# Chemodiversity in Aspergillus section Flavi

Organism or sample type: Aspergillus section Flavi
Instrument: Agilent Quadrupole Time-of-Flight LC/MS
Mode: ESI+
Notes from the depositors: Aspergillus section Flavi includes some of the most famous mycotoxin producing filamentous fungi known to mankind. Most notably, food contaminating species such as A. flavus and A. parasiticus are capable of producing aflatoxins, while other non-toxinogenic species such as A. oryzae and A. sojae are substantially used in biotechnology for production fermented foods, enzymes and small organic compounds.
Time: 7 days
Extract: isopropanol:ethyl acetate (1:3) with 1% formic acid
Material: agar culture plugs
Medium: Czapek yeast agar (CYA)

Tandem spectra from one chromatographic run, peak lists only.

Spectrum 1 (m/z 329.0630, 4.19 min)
mz:
72.0811 72.1169 82.4318 82.7119 82.7267 120.9958 122.6011 129.0113 318.4908
Relative:
10000 628 1449 2888 614 8340 274 1213 3762

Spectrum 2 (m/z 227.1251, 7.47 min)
mz:
84.9594 118.0334 180.9830 181.0551 227.1246
Relative:
7764 6128 10000 260 5513

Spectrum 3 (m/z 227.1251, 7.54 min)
mz:
126.9735 141.1285 164.9469 223.2281 227.1238
Relative:
515 1782 2004 1786 10000

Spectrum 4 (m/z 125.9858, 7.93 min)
mz:
40.9685
Relative:
10000

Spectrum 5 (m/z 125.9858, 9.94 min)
mz:
40.9697
Relative:
10000

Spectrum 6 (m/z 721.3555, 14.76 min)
mz:
311.1642 335.2258 550.8697 721.3567
Relative:
127 85 104 10000

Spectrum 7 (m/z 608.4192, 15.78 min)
mz:
59.0606 121.9395 200.8600 365.6744 608.4216
Relative:
6392 1221 2115 301 10000

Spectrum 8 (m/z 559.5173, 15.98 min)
mz:
91.0474 266.9864 395.9123 559.5175
Relative:
1096 233 204 10000

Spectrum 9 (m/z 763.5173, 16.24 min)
mz:
59.0600 60.0440 101.0704 101.1222
Relative:
3960 1207 10000 222

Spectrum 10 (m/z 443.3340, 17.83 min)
mz:
370.2956 443.3354
Relative:
2351 10000

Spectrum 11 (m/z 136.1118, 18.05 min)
mz:
121.0888 136.1122
Relative:
1787 10000

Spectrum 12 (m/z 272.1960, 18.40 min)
mz:
88.0753 185.1280 272.1969
Relative:
3823 1506 10000
